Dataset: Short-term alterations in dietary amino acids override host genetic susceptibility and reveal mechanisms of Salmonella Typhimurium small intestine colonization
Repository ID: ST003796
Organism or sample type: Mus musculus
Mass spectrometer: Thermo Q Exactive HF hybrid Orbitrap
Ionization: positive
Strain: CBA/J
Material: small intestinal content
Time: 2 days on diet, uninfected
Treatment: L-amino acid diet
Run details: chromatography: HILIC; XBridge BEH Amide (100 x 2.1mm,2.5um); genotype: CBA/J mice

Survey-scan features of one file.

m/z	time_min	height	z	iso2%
277.1394	8.24	1.1e6	-	-
518.7564	8.24	4.8e5	1	-
437.2506	8.26	1.0e6	-	-
465.2079	8.26	6.2e5	1	-
145.0496	8.27	2.8e6	-	-
202.0686	8.27	2.0e6	-	-
379.1209	8.27	1.9e6	1	-
456.2073	8.27	1.0e6	-	-
473.3081	8.27	9.8e5	-	-
374.1655	8.27	1.7e6	1	-
195.0864	8.27	8.6e5	-	-
405.1980	8.27	8.0e5	1	-
357.1389	8.27	6.3e5	1	-
345.1767	8.27	5.2e5	-	-
721.2369	8.27	4.8e5	-	-
716.3204	8.27	4.7e5	1	-
751.3565	8.28	1.3e6	2	-
363.1759	8.28	9.1e5	1	-
274.2124	8.28	3.6e6	1	-
276.1190	8.28	1.5e6	1	-
536.2184	8.29	3.1e6	1	5
279.1267	8.29	6.2e5	-	-
634.3363	8.29	5.5e5	-	-
349.1603	8.29	4.5e5	-	-
365.1739	8.29	3.0e6	1	-
249.1081	8.29	2.2e6	-	-
678.3817	8.29	1.0e6	1	9
331.2337	8.29	1.0e6	1	-
709.3511	8.29	9.2e5	-	-
505.3111	8.29	7.4e5	2	-
331.1610	8.29	7.1e5	-	-
228.1707	8.29	4.5e5	-	-
310.0953	8.30	2.2e6	1	4
381.1477	8.30	9.5e5	1	-
633.8347	8.30	7.3e5	1	-
294.1545	8.30	7.2e5	-	-
294.1812	8.30	3.5e6	1	-
280.1390	8.30	2.5e6	-	-
319.1611	8.30	1.2e6	-	-
144.6178	8.30	1.0e6	-	-
302.1709	8.30	7.7e5	1	-
126.0549	8.30	6.5e5	-	-
263.1237	8.30	6.3e5	-	-
385.2555	8.30	5.9e5	1	-
273.1555	8.30	4.4e5	-	-
127.0389	8.31	2.4e6	1	-
545.3040	8.31	2.2e6	1	-
365.1053	8.31	2.0e6	-	-
288.2280	8.31	1.8e6	-	-
342.1393	8.31	1.4e6	1	-
163.0601	8.31	1.2e6	-	-
109.0283	8.31	9.7e5	1	-
262.1285	8.31	7.4e5	-	-
304.1502	8.31	6.7e5	-	-
96.0446	8.31	6.4e5	-	-
301.1505	8.31	5.8e5	-	-
772.3468	8.31	5.4e5	-	-
269.1607	8.32	2.9e6	1	-
260.1128	8.32	8.2e5	-	-
359.2399	8.32	6.1e5	1	-
415.1821	8.32	5.8e5	1	-
81.0340	8.32	4.4e5	-	-
219.0976	8.32	2.7e6	1	-
317.2182	8.32	1.2e6	1	-
347.1560	8.32	9.3e5	1	-
216.0632	8.32	8.3e5	-	-
357.2494	8.33	6.6e5	-	-
532.2877	8.33	1.6e6	1	-
238.1550	8.33	1.2e6	-	-
314.1232	8.33	1.2e6	1	-
540.3140	8.33	6.7e5	1	-
612.8562	8.34	2.6e6	2	-
275.1348	8.34	6.6e5	-	-
345.2243	8.34	8.6e5	1	-
110.0712	8.35	7.8e5	-	-
155.0928	8.35	2.7e6	1	-
219.1340	8.35	2.0e6	1	-
383.2035	8.35	1.3e6	-	-
205.0819	8.35	9.5e5	-	-
414.2709	8.35	5.1e5	1	-
686.2624	8.35	4.7e5	-	-
585.3354	8.36	9.4e5	1	-
177.0871	8.36	1.8e6	1	-
453.2454	8.36	1.3e6	-	-
304.1001	8.38	1.0e6	-	-
720.4036	8.38	7.5e5	-	-
474.2922	8.38	5.7e5	-	-
178.0711	8.39	8.9e5	1	-
908.4467	8.39	6.6e5	1	-
402.1876	8.39	5.9e5	2	-
732.3378	8.40	1.2e6	2	-
137.6100	8.40	5.3e5	-	-
306.1294	8.40	4.4e5	-	-
205.0820	8.40	2.1e6	-	-
708.8772	8.40	1.5e6	2	-
231.0976	8.40	2.3e6	-	-
340.1978	8.40	1.7e6	-	-
142.0976	8.40	5.0e5	-	-
131.1292	8.41	2.7e6	-	-
260.1969	8.41	2.3e6	1	-
249.1081	8.41	2.2e6	1	-
223.1441	8.42	6.0e5	1	-
205.0820	8.43	1.7e6	1	-
531.3500	8.43	1.2e6	1	-
171.1492	8.43	7.0e5	-	-
389.2392	8.43	4.4e5	-	-
277.1030	8.43	1.7e6	1	-
410.1668	8.43	4.8e5	-	-
187.1442	8.43	2.1e6	1	-
279.1550	8.43	8.2e5	-	-
203.1504	8.44	2.4e6	1	-
325.1127	8.45	2.4e6	1	-
354.2133	8.45	7.9e5	1	-
707.2212	8.45	1.2e6	1	-
342.1393	8.45	8.4e5	-	-
365.2392	8.45	4.6e5	-	-
384.1511	8.46	8.2e5	-	-
558.3608	8.46	4.8e5	1	-
243.1703	8.46	1.5e6	1	-
397.2192	8.46	5.6e5	-	-
116.0341	8.47	2.5e6	-	-
152.1242	8.47	1.9e6	2	-
376.1712	8.47	5.6e5	-	-
218.1135	8.47	2.3e6	1	-
515.3299	8.47	8.8e5	1	-
204.0979	8.47	1.5e6	-	-
317.1454	8.47	5.0e5	-	-
310.0954	8.48	1.2e6	-	-
434.1880	8.48	9.2e5	-	-
403.1934	8.48	6.8e5	-	-
318.1295	8.48	6.2e5	-	-
312.1110	8.48	1.0e6	-	-
374.1655	8.49	1.4e6	-	-
258.1686	8.49	6.7e5	2	-
230.1135	8.49	4.9e5	-	-
157.0609	8.50	1.0e6	-	-
721.2370	8.50	6.7e5	1	-
463.2478	8.50	6.0e5	2	-
249.1274	8.50	4.9e5	-	-
135.0481	8.50	3.8e6	-	-
180.0867	8.50	3.8e6	-	-
74.0236	8.50	3.7e6	-	-
204.0980	8.50	3.1e6	1	4
246.0972	8.50	2.2e6	1	-
331.2337	8.50	1.3e6	1	-
186.0874	8.50	7.6e5	-	-
278.1346	8.50	6.3e5	-	-
536.2185	8.50	5.1e5	1	-
70.5280	8.50	4.6e5	-	-
287.1349	8.51	1.2e6	-	-
187.0714	8.51	8.9e5	-	-
319.9936	8.51	5.3e5	-	-
184.1081	8.51	8.3e5	-	-
216.0867	8.51	6.8e5	-	-
402.1240	8.51	5.4e5	-	-
987.4828	8.52	1.9e6	2	-
379.1209	8.52	7.1e5	1	-
356.1926	8.52	6.7e5	1	-
329.1566	8.53	1.3e6	-	-
235.1005	8.53	1.2e6	-	-
300.2028	8.53	9.7e5	1	-
112.0868	8.53	9.0e5	-	-
319.1610	8.53	7.0e5	-	-
575.7814	8.53	4.6e5	2	-
326.1821	8.53	6.8e5	1	-
180.0867	8.54	2.5e6	-	-
348.1399	8.54	6.4e5	-	-
238.0379	8.54	5.1e5	-	-
853.7537	8.54	4.6e5	3	-
74.0964	8.54	3.6e6	-	-
317.2182	8.54	1.5e6	1	-
253.1110	8.54	1.4e6	-	-
333.1403	8.54	1.1e6	1	9
198.0873	8.55	5.4e5	-	-
400.2398	8.55	5.1e5	3	-
575.2801	8.55	7.6e5	-	-
599.8561	8.56	1.7e6	2	-
223.1441	8.56	7.5e5	1	-
304.1001	8.56	5.8e5	-	-
398.2032	8.56	4.5e5	-	-
261.2002	8.57	7.8e5	-	-
343.1723	8.57	1.1e6	-	-
268.1654	8.58	6.7e5	-	-
475.2412	8.59	8.3e5	-	-
305.1454	8.59	6.9e5	1	-
144.6178	8.59	2.8e6	-	-
384.1875	8.60	1.5e6	-	-
351.1582	8.60	1.4e6	1	-
145.1195	8.60	4.5e5	-	-
376.2269	8.61	7.2e5	-	-
571.3197	8.61	5.3e5	-	-
278.1532	8.61	5.0e5	-	-
288.2281	8.61	3.0e6	1	-
319.1499	8.61	1.6e6	1	-
163.0714	8.61	9.4e5	-	-
361.2443	8.63	1.2e6	1	-
597.7909	8.63	1.1e6	2	-
207.0976	8.64	2.2e6	1	-
206.1520	8.64	2.1e6	2	-
439.2242	8.64	1.2e6	2	-
